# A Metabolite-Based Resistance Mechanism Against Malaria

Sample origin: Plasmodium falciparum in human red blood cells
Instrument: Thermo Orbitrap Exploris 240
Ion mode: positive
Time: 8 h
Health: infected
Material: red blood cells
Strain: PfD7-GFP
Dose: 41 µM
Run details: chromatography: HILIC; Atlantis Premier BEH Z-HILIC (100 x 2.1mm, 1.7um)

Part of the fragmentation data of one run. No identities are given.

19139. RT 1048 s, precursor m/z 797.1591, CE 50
peaks = {400.1614: 28, 524.2466: 38, 538.2313: 34, 553.3025: 49, 653.1160: 39, 654.3600: 76, 655.3614: 54, 767.4447: 100, 768.4491: 48, 786.4440: 42, 795.4208: 42}

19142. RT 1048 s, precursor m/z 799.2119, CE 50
peaks = {503.2833: 100, 512.1631: 100}

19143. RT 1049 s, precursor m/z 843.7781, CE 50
peaks = {484.2798: 100, 767.4414: 98}

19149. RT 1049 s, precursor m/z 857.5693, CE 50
peaks = {568.4106: 100, 774.2423: 96}

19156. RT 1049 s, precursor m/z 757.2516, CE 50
peaks = {467.1852: 100, 667.3500: 91}

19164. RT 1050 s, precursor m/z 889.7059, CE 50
peaks = {110.0709: 100, 120.0815: 20, 120.9270: 16, 129.1029: 36, 175.1831: 16, 348.0190: 15, 348.0949: 15, 438.1437: 16}

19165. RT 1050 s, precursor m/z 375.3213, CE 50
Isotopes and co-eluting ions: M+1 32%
peaks = {61.5512: 84, 68.0678: 95, 116.6532: 100, 167.7973: 90}

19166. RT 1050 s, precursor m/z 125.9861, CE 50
peaks = {49.9273: 56, 84.9600: 78, 108.0444: 100}

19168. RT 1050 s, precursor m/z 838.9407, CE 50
peaks = {92.9248: 80, 110.0713: 100, 127.9207: 72, 166.0501: 84}

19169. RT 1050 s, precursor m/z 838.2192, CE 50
peaks = {105.7709: 87, 110.0716: 93, 117.4550: 96, 822.3377: 100}

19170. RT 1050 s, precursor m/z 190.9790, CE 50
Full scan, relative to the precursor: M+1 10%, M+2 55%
peaks = {51.8062: 29, 105.9634: 100, 131.5320: 34}

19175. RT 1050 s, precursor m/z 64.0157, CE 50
peaks = {53.4224: 100}

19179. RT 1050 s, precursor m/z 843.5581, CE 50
peaks = {3023.6812: 100, 3351.9619: 83}

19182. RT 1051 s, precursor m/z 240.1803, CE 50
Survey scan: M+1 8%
peaks = {59.9198: 50, 109.8668: 60, 208.2871: 56, 216.6815: 54, 228.4300: 100}

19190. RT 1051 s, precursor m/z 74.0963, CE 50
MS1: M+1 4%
peaks = {46.0650: 10, 74.0964: 100}

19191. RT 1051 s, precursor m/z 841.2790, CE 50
peaks = {654.3580: 79, 767.4413: 100, 776.4012: 48}

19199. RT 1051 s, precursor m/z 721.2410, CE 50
peaks = {84.0806: 50, 110.0715: 100, 129.1023: 35, 130.8615: 27, 268.9190: 29, 316.3196: 26, 399.6831: 27, 548.4500: 27, 618.8313: 31, 684.2001: 27}

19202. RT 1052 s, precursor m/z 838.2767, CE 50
peaks = {123.0297: 79, 137.1481: 83, 213.8945: 91, 245.7382: 79, 285.7133: 84, 388.9152: 100, 794.9315: 86}

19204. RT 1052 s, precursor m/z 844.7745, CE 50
peaks = {110.0711: 100, 120.0810: 29, 129.1028: 18, 372.7204: 13}

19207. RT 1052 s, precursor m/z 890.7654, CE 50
peaks = {654.3588: 100, 767.4504: 92, 768.4253: 44, 773.4392: 34}

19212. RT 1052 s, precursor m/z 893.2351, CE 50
peaks = {547.1247: 100, 801.7818: 100}

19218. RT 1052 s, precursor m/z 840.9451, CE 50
peaks = {496.8286: 50, 654.3566: 68, 767.4469: 100}

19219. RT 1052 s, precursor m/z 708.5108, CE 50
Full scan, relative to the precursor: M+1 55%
peaks = {327.0777: 84, 383.1431: 75, 439.2003: 52, 495.2641: 100, 551.3315: 80, 607.3953: 40}

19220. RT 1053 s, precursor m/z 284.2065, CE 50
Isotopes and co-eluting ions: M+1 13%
peaks = {83.4957: 56, 86.1340: 65, 88.5366: 56, 105.5214: 64, 111.5058: 53, 113.1930: 56, 131.6871: 52, 153.2038: 56, 190.8164: 56, 228.4232: 100}

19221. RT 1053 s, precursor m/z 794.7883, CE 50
peaks = {121.7227: 86, 164.2382: 89, 208.6056: 100, 224.6911: 98}

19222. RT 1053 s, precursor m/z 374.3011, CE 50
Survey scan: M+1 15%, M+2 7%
peaks = {52.9019: 74, 61.0590: 78, 82.9936: 74, 84.9070: 74, 93.9918: 74, 99.8712: 83, 114.8801: 78, 118.0373: 88, 123.8906: 73, 133.8543: 84, 140.1588: 77, 173.0228: 77, 173.9263: 76, 178.0916: 82, 190.9083: 83, 200.7629: 73, 223.9545: 89, 230.8373: 77, 238.8810: 75, 260.1055: 90, 269.8719: 88, 292.7705: 85, 296.1000: 78, 296.1465: 74, 310.0636: 100, 326.6664: 87, 341.6964: 84, 345.2694: 79}

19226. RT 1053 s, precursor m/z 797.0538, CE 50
peaks = {901.2147: 73, 1054.5798: 88, 1263.8694: 71, 1276.3018: 100, 1985.1752: 77, 4539.3784: 90}

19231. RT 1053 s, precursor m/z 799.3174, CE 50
peaks = {445.2736: 66, 452.5222: 70, 517.8479: 67, 718.1078: 69, 792.7342: 100}

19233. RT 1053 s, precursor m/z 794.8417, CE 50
peaks = {133.2207: 100, 142.2208: 96, 158.6509: 85, 556.6543: 92}

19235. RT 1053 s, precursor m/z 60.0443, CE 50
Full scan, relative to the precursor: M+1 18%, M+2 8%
peaks = {42.0338: 3, 43.0178: 36, 60.0443: 100}

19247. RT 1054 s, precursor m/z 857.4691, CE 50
peaks = {688.0446: 100}

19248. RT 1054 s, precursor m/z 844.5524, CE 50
peaks = {110.0710: 100, 120.0809: 26, 244.2166: 21, 390.9629: 27}

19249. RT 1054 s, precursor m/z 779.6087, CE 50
peaks = {845.4721: 84, 1140.5396: 91, 3692.7017: 100}

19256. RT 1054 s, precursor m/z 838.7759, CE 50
peaks = {94.8700: 98, 94.9245: 92, 140.9110: 98, 236.8062: 94, 391.7566: 100, 787.3188: 89}

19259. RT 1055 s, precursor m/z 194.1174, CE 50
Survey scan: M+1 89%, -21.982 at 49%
peaks = {58.0651: 32, 107.0494: 22, 135.0440: 100, 156.1871: 8, 194.1173: 70}

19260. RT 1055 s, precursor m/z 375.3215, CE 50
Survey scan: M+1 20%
peaks = {53.6436: 100, 78.9327: 93, 128.7811: 90, 152.3766: 93, 208.6532: 87, 335.7766: 95}

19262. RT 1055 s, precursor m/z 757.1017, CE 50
peaks = {84.0807: 66, 94.9796: 30, 110.0714: 100, 129.1032: 30, 151.8656: 28, 253.1371: 30, 320.2376: 27, 509.2191: 30, 546.1138: 30, 602.3848: 31}

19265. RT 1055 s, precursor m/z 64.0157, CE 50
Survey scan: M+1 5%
peaks = {41.2760: 100, 43.3149: 99, 48.3533: 91, 52.6144: 91}

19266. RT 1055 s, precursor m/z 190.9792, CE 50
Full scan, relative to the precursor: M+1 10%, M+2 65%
peaks = {88.2426: 40, 97.0792: 42, 105.9629: 100}

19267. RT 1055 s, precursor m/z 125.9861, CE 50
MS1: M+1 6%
peaks = {106.3872: 52, 108.0439: 100, 118.3820: 58}

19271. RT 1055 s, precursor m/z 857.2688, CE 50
peaks = {432.5830: 85, 436.0220: 100}

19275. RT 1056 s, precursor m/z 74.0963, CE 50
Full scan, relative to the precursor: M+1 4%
peaks = {46.0651: 11, 74.0964: 100}

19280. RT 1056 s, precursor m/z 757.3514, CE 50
peaks = {84.0806: 54, 86.0963: 64, 110.0714: 100, 120.0806: 67, 140.8346: 55, 741.0700: 53}

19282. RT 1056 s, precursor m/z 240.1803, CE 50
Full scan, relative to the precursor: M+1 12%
peaks = {60.0312: 96, 157.5744: 100, 184.6362: 93}

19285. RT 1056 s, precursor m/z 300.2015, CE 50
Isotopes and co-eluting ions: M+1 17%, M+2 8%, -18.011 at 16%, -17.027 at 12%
peaks = {75.8497: 100, 111.5362: 92}

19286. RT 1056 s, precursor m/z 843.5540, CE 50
peaks = {110.0712: 100, 125.5300: 51, 183.6736: 49, 538.0254: 48, 595.4855: 59}

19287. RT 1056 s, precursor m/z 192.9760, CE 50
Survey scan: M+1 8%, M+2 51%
peaks = {46.0192: 83, 51.0291: 79, 107.9597: 100, 180.9264: 85}

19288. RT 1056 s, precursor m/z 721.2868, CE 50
peaks = {134.0618: 100, 163.8024: 89, 309.0779: 84, 312.6772: 80, 680.8544: 96}

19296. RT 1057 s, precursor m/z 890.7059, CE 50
peaks = {608.5455: 100, 715.5712: 89}

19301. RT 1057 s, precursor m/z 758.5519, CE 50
peaks = {246.4069: 95, 262.7628: 100, 548.7744: 91}

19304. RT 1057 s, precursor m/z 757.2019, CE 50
peaks = {84.0808: 100, 86.0961: 92, 97.7940: 50, 110.0715: 100, 139.5544: 52, 228.4265: 95}
